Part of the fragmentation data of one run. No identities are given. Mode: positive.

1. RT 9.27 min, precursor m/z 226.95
	mz:54.51 int:451
	mz:98.96 int:999
	mz:100.96 int:336
	mz:116.97 int:663
	mz:126.96 int:380
	mz:159.09 int:424
	mz:195.11 int:504
	mz:210.13 int:521
	mz:211.12 int:407
	mz:224.83 int:380

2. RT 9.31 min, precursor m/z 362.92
	mz:99.31 int:514
	mz:158.93 int:524
	mz:158.97 int:524
	mz:165.03 int:504
	mz:176.94 int:554
	mz:179.01 int:594
	mz:185.92 int:514
	mz:204.93 int:554
	mz:250.94 int:999
	mz:287.89 int:504

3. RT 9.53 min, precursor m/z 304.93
	mz:76.30 int:301
	mz:81.91 int:254
	mz:221.90 int:240
	mz:224.90 int:305
	mz:227.88 int:444
	mz:237.88 int:250
	mz:245.89 int:351
	mz:254.93 int:231
	mz:263.90 int:999
	mz:264.46 int:227

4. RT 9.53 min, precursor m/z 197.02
	mz:112.75 int:558
	mz:115.09 int:579
	mz:116.93 int:610
	mz:138.95 int:999
	mz:153.12 int:652
	mz:156.97 int:610
	mz:159.03 int:589
	mz:170.96 int:547
	mz:175.97 int:484
	mz:176.98 int:652

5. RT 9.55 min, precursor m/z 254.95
	mz:97.77 int:410
	mz:120.96 int:460
	mz:150.91 int:402
	mz:165.90 int:554
	mz:168.92 int:999
	mz:185.93 int:374
	mz:198.44 int:410
	mz:198.93 int:589
	mz:216.93 int:388
	mz:234.95 int:546

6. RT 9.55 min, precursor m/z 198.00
	mz:112.39 int:281
	mz:120.95 int:463
	mz:129.53 int:297
	mz:138.96 int:728
	mz:139.96 int:270
	mz:140.96 int:999
	mz:156.97 int:759
	mz:158.97 int:531
	mz:174.98 int:473
	mz:176.98 int:375

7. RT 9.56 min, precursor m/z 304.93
	mz:94.67 int:821
	mz:237.88 int:932
	mz:245.90 int:999
	mz:245.92 int:710
	mz:260.92 int:566
	mz:261.91 int:733
	mz:263.91 int:488
	mz:264.90 int:999
	mz:272.93 int:544
	mz:279.95 int:621

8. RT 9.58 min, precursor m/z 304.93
	mz:94.11 int:207
	mz:126.50 int:204
	mz:192.91 int:204
	mz:225.85 int:200
	mz:227.89 int:249
	mz:230.40 int:222
	mz:237.88 int:256
	mz:245.89 int:211
	mz:263.90 int:999
	mz:270.92 int:192

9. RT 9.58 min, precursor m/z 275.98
	mz:49.83 int:300
	mz:68.94 int:321
	mz:167.92 int:362
	mz:169.93 int:321
	mz:183.91 int:745
	mz:198.93 int:709
	mz:213.93 int:300
	mz:216.94 int:632
	mz:234.95 int:999
	mz:252.97 int:518

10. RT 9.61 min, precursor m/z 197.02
	mz:66.13 int:231
	mz:120.95 int:779
	mz:122.95 int:333
	mz:134.94 int:386
	mz:138.96 int:999
	mz:139.96 int:252
	mz:156.97 int:410
	mz:158.96 int:231
	mz:164.96 int:227
	mz:176.98 int:227

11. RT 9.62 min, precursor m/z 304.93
	mz:185.01 int:326
	mz:190.88 int:326
	mz:209.87 int:500
	mz:227.88 int:999
	mz:229.88 int:555
	mz:245.90 int:548
	mz:251.91 int:381
	mz:255.89 int:347
	mz:263.90 int:909
	mz:265.92 int:451

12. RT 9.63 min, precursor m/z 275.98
	mz:165.90 int:294
	mz:168.93 int:318
	mz:183.91 int:644
	mz:198.93 int:761
	mz:199.93 int:270
	mz:200.93 int:439
	mz:201.92 int:588
	mz:213.92 int:302
	mz:216.94 int:415
	mz:234.95 int:999

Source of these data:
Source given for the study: Actinomyces
Acquired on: maXis
Title: ICBG Stuffs Upload
